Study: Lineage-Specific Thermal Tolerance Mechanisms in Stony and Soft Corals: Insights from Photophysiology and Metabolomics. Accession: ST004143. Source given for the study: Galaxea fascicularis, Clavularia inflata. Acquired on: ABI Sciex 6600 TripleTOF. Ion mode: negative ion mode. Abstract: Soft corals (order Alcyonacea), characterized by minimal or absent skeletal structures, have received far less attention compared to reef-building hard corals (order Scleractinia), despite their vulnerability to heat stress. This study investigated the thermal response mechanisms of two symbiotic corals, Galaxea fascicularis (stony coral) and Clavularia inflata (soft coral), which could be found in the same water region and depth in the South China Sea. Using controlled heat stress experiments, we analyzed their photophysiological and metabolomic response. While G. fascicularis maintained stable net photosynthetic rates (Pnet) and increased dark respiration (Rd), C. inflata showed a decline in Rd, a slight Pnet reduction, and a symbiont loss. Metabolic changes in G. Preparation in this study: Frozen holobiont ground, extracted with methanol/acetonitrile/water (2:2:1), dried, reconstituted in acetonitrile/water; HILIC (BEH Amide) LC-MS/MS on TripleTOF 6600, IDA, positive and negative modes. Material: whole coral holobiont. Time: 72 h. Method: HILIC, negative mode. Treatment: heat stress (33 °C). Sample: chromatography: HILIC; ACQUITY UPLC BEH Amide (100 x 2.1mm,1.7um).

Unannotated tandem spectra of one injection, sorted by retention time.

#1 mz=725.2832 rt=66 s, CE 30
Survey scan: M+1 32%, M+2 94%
[Masse 78.9174, Int. 10 / Masse 303.2303, Int. 16 / Masse 304.2349, Int. 12 / Masse 305.2480, Int. 2 / Masse 306.2463, Int. 11 / Masse 438.2843, Int. 3 / Masse 439.2985, Int. 7 / Masse 557.3008, Int. 37 / Masse 601.3388, Int. 17 / Masse 725.2880, Int. 100]

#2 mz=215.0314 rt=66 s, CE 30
[Masse 59.0153, Int. 25 / Masse 98.9559, Int. 13 / Masse 106.0443, Int. 14 / Masse 113.0224, Int. 14 / Masse 135.0479, Int. 100]

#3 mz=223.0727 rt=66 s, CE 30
[Masse 59.0144, Int. 100 / Masse 80.9156, Int. 17 / Masse 80.9640, Int. 13 / Masse 85.0319, Int. 26 / Masse 93.0321, Int. 18 / Masse 107.0510, Int. 19 / Masse 125.0354, Int. 21 / Masse 137.0482, Int. 44 / Masse 145.0656, Int. 45 / Masse 149.0073, Int. 57]

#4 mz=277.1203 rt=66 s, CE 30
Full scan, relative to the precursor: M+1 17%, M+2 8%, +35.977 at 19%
[Masse 44.0140, Int. 2 / Masse 61.9901, Int. 14 / Masse 70.0279, Int. 27 / Masse 96.9601, Int. 7 / Masse 99.0480, Int. 7 / Masse 146.0795, Int. 100 / Masse 147.0762, Int. 4 / Masse 176.0536, Int. 5 / Masse 190.0844, Int. 45]

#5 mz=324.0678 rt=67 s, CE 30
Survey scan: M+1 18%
[Masse 42.0015, Int. 8 / Masse 61.9902, Int. 100 / Masse 69.0336, Int. 32 / Masse 78.9175, Int. 34 / Masse 112.0370, Int. 27 / Masse 148.0432, Int. 46]

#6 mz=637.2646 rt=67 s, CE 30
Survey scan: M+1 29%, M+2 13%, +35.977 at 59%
[Masse 513.2481, Int. 4 / Masse 555.2879, Int. 6 / Masse 593.2386, Int. 100]

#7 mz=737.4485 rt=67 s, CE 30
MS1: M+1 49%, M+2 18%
[Masse 737.2108, Int. 1 / Masse 737.4486, Int. 100 / Masse 737.5170, Int. 1 / Masse 737.5456, Int. 1]

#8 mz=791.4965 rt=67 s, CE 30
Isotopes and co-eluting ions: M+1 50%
[Masse 535.3058, Int. 1 / Masse 717.5026, Int. 2 / Masse 717.5526, Int. 1 / Masse 741.5073, Int. 1 / Masse 771.5233, Int. 1 / Masse 791.4993, Int. 100]

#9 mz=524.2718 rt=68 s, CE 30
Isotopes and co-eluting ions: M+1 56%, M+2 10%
[Masse 97.0277, Int. 3 / Masse 143.0334, Int. 8 / Masse 161.0473, Int. 21 / Masse 169.0846, Int. 4 / Masse 273.2263, Int. 14 / Masse 317.2155, Int. 15 / Masse 331.2662, Int. 100 / Masse 335.2222, Int. 31 / Masse 524.2744, Int. 16]

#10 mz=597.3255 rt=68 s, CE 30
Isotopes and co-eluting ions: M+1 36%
[Masse 59.0172, Int. 4 / Masse 253.0883, Int. 16 / Masse 253.1006, Int. 4 / Masse 301.2164, Int. 100 / Masse 301.2608, Int. 3]

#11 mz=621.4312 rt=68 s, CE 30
[Masse 59.0141, Int. 11 / Masse 513.2388, Int. 6 / Masse 513.2650, Int. 3 / Masse 577.2433, Int. 100 / Masse 621.4280, Int. 14]

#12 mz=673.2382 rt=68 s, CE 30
[Masse 275.1982, Int. 3 / Masse 397.1324, Int. 13 / Masse 415.1462, Int. 13 / Masse 593.2391, Int. 100 / Masse 637.2604, Int. 3]

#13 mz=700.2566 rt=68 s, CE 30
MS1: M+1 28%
[Masse 302.2239, Int. 4 / Masse 397.1373, Int. 6 / Masse 416.1428, Int. 4 / Masse 593.2398, Int. 100 / Masse 637.2510, Int. 3 / Masse 637.2784, Int. 5]

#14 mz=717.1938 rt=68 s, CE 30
[Masse 593.2384, Int. 100 / Masse 637.2812, Int. 6 / Masse 717.1979, Int. 66]

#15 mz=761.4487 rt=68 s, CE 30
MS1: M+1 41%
[Masse 757.4850, Int. 1 / Masse 757.5112, Int. 1 / Masse 759.0364, Int. 1 / Masse 761.4545, Int. 100]

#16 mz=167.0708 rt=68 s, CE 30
[Masse 45.9931, Int. 61 / Masse 79.9609, Int. 100]

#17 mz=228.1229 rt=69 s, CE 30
[Masse 79.9573, Int. 5 / Masse 96.9600, Int. 100 / Masse 97.9586, Int. 11]

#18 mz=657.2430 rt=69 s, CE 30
[Masse 140.0082, Int. 6 / Masse 231.2086, Int. 3 / Masse 276.1974, Int. 4 / Masse 277.2199, Int. 6 / Masse 464.3138, Int. 4 / Masse 513.2586, Int. 4 / Masse 555.2861, Int. 3 / Masse 577.2437, Int. 100 / Masse 630.4483, Int. 5 / Masse 657.2432, Int. 3]

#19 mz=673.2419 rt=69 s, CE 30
[Masse 275.2014, Int. 4 / Masse 397.1307, Int. 11 / Masse 415.1349, Int. 6 / Masse 593.2375, Int. 100 / Masse 593.3016, Int. 2 / Masse 637.2794, Int. 3 / Masse 673.2418, Int. 3]

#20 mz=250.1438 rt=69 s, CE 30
[Masse 55.0176, Int. 15 / Masse 59.0169, Int. 16 / Masse 65.9988, Int. 9 / Masse 68.9977, Int. 6 / Masse 70.0281, Int. 6 / Masse 97.0310, Int. 16 / Masse 234.1123, Int. 7 / Masse 250.1441, Int. 100]

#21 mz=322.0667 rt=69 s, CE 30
[Masse 61.9900, Int. 30 / Masse 66.0005, Int. 77 / Masse 97.0325, Int. 93 / Masse 98.0234, Int. 56 / Masse 112.0421, Int. 100 / Masse 283.2608, Int. 95]

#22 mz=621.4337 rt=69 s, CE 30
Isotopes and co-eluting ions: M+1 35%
[Masse 59.0135, Int. 12 / Masse 201.1425, Int. 7 / Masse 486.2261, Int. 5 / Masse 513.2496, Int. 9 / Masse 577.2479, Int. 100]

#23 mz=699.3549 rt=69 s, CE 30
[Masse 179.0568, Int. 15 / Masse 188.0032, Int. 8 / Masse 235.0784, Int. 13 / Masse 301.2048, Int. 49 / Masse 301.2207, Int. 10 / Masse 397.1303, Int. 67 / Masse 397.1499, Int. 28 / Masse 415.1386, Int. 100 / Masse 691.9958, Int. 37]

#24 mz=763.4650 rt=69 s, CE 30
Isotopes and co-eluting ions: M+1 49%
[Masse 763.4670, Int. 100]

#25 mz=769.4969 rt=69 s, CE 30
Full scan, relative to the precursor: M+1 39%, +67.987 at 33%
[Masse 251.2023, Int. 2 / Masse 307.2632, Int. 2 / Masse 535.2918, Int. 17 / Masse 763.4742, Int. 48 / Masse 763.5231, Int. 2 / Masse 769.4999, Int. 100]

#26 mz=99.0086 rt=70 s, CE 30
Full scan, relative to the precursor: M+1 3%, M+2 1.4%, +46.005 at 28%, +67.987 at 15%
[Masse 41.0034, Int. 100]

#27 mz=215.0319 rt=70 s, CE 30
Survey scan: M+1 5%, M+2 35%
[Masse 41.9997, Int. 13 / Masse 59.0161, Int. 17 / Masse 107.0501, Int. 4 / Masse 135.0459, Int. 100]

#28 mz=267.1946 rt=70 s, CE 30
[Masse 59.0159, Int. 90 / Masse 61.9867, Int. 21 / Masse 79.9578, Int. 42 / Masse 83.0501, Int. 12 / Masse 87.0088, Int. 19 / Masse 98.9575, Int. 100 / Masse 122.9726, Int. 15 / Masse 142.0500, Int. 8 / Masse 192.0267, Int. 37 / Masse 267.1914, Int. 60]

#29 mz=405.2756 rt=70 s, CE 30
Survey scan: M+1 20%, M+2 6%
[Masse 78.9588, Int. 2 / Masse 405.2752, Int. 100]

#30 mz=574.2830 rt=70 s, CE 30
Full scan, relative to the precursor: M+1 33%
[Masse 61.9890, Int. 100 / Masse 254.1014, Int. 3 / Masse 276.2077, Int. 8 / Masse 277.2125, Int. 18 / Masse 277.2310, Int. 7 / Masse 278.2200, Int. 17]

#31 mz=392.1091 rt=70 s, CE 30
[Masse 106.0292, Int. 6 / Masse 110.0252, Int. 8 / Masse 112.0400, Int. 18 / Masse 124.0052, Int. 12 / Masse 142.0503, Int. 86 / Masse 149.0359, Int. 100 / Masse 177.0296, Int. 25 / Masse 182.0483, Int. 23 / Masse 223.0667, Int. 20 / Masse 256.2355, Int. 8]

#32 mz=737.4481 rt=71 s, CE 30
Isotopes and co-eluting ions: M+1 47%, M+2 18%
[Masse 557.4687, Int. 1 / Masse 737.4523, Int. 100]

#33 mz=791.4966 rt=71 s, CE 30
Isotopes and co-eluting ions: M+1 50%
[Masse 717.5218, Int. 2 / Masse 788.9659, Int. 1 / Masse 791.4987, Int. 100]

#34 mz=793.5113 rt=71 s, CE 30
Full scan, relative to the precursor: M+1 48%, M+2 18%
[Masse 791.4912, Int. 1 / Masse 793.5134, Int. 100]

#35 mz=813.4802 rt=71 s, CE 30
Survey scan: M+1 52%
[Masse 793.5156, Int. 2 / Masse 810.9047, Int. 1 / Masse 813.4820, Int. 100]

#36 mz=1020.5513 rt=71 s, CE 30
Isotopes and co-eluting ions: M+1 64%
[Masse 61.9890, Int. 87 / Masse 277.2130, Int. 3 / Masse 397.1232, Int. 12 / Masse 657.3532, Int. 6 / Masse 813.4802, Int. 100 / Masse 813.5119, Int. 7 / Masse 960.5200, Int. 3 / Masse 960.5519, Int. 5 / Masse 960.5779, Int. 39 / Masse 1020.5474, Int. 91]

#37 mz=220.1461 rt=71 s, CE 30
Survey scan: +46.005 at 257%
[Masse 57.9745, Int. 6 / Masse 59.0165, Int. 34 / Masse 61.9897, Int. 5 / Masse 79.9571, Int. 7 / Masse 86.0247, Int. 3 / Masse 148.0503, Int. 25 / Masse 149.0627, Int. 32 / Masse 205.1257, Int. 100 / Masse 220.1465, Int. 84]

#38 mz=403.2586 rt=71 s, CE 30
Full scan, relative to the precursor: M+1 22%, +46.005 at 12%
[Masse 78.9569, Int. 2 / Masse 81.0412, Int. 2 / Masse 153.0305, Int. 13 / Masse 377.2486, Int. 22 / Masse 403.2616, Int. 100]

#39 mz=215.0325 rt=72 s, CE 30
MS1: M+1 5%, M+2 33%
[Masse 59.0137, Int. 12 / Masse 96.9593, Int. 37 / Masse 107.0519, Int. 22 / Masse 135.0443, Int. 100]

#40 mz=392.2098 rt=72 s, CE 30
[Masse 106.0283, Int. 2 / Masse 110.0252, Int. 2 / Masse 112.0389, Int. 6 / Masse 124.0081, Int. 2 / Masse 142.0503, Int. 21 / Masse 149.0331, Int. 25 / Masse 177.0303, Int. 9 / Masse 182.0391, Int. 5 / Masse 223.0660, Int. 10 / Masse 392.2122, Int. 100]

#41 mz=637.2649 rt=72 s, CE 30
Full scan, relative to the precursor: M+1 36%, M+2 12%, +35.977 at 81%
[Masse 513.2482, Int. 4 / Masse 555.2800, Int. 3 / Masse 593.2371, Int. 100]

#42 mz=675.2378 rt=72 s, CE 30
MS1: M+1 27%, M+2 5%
[Masse 593.2416, Int. 100 / Masse 593.2822, Int. 4 / Masse 595.2385, Int. 20]

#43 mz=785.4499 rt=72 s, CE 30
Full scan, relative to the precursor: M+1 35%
[Masse 507.2133, Int. 3 / Masse 535.2982, Int. 1 / Masse 593.2463, Int. 1 / Masse 749.5476, Int. 2 / Masse 785.4564, Int. 100]

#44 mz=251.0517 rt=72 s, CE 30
[Masse 61.9889, Int. 100]

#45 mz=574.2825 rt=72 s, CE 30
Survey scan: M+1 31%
[Masse 61.9881, Int. 100 / Masse 277.2178, Int. 11 / Masse 278.2156, Int. 9 / Masse 574.2749, Int. 3]

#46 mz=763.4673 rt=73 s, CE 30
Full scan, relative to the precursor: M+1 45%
[Masse 763.4683, Int. 100]

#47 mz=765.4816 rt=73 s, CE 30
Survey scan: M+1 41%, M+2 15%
[Masse 763.4649, Int. 1 / Masse 765.4825, Int. 100]

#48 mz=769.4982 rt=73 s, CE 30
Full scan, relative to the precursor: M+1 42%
[Masse 251.1963, Int. 2 / Masse 275.2092, Int. 1 / Masse 307.2639, Int. 1 / Masse 535.3012, Int. 22 / Masse 765.4841, Int. 42 / Masse 769.5013, Int. 100]

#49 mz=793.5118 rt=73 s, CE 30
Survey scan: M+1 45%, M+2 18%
[Masse 793.5151, Int. 100]

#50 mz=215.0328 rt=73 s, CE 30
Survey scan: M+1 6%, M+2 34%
[Masse 59.0135, Int. 25 / Masse 61.9900, Int. 45 / Masse 96.9598, Int. 49 / Masse 98.9558, Int. 50 / Masse 106.0421, Int. 29 / Masse 107.0494, Int. 100 / Masse 135.0474, Int. 79]

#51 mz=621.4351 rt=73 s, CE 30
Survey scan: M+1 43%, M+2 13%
[Masse 59.0145, Int. 37 / Masse 327.2347, Int. 2 / Masse 328.2420, Int. 5 / Masse 486.2213, Int. 6 / Masse 513.2463, Int. 20 / Masse 577.2432, Int. 100]

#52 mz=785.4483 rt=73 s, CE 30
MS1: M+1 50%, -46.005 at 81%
[Masse 507.2249, Int. 2 / Masse 593.2166, Int. 1 / Masse 722.5016, Int. 1 / Masse 749.5432, Int. 2 / Masse 782.9614, Int. 3 / Masse 785.4505, Int. 100]

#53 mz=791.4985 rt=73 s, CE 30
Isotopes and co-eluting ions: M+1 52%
[Masse 717.5327, Int. 1 / Masse 788.9761, Int. 1 / Masse 791.4984, Int. 100]

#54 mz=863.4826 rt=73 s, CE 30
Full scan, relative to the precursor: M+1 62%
[Masse 351.2160, Int. 1 / Masse 737.5529, Int. 1 / Masse 765.4906, Int. 3 / Masse 791.4931, Int. 13 / Masse 791.5283, Int. 2 / Masse 831.5928, Int. 1 / Masse 863.4745, Int. 100]

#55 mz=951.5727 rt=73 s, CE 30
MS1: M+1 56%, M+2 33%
[Masse 467.1808, Int. 1 / Masse 651.3510, Int. 1 / Masse 722.4214, Int. 1 / Masse 863.4498, Int. 1 / Masse 863.4782, Int. 3 / Masse 863.5111, Int. 1 / Masse 916.6091, Int. 1 / Masse 919.5405, Int. 11 / Masse 948.5167, Int. 1 / Masse 951.5738, Int. 100]

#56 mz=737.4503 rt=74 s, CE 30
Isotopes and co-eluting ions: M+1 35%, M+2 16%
[Masse 557.4736, Int. 1 / Masse 737.4515, Int. 100]

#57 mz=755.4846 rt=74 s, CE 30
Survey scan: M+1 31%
[Masse 116.9310, Int. 1 / Masse 146.9655, Int. 2 / Masse 253.2122, Int. 8 / Masse 291.2334, Int. 3 / Masse 519.2717, Int. 32 / Masse 519.2967, Int. 2 / Masse 521.2838, Int. 4 / Masse 737.3966, Int. 1 / Masse 737.4435, Int. 39 / Masse 755.4788, Int. 100]

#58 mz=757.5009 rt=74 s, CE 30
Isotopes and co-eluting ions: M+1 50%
[Masse 253.2144, Int. 3 / Masse 293.2481, Int. 2 / Masse 429.2385, Int. 1 / Masse 521.2861, Int. 29 / Masse 757.5029, Int. 100]

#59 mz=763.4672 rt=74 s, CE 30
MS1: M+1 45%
[Masse 763.4692, Int. 100]

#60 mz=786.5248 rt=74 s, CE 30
[Masse 570.4866, Int. 3 / Masse 594.2595, Int. 2 / Masse 726.5549, Int. 21 / Masse 750.5504, Int. 34 / Masse 763.4699, Int. 99 / Masse 786.5273, Int. 100]
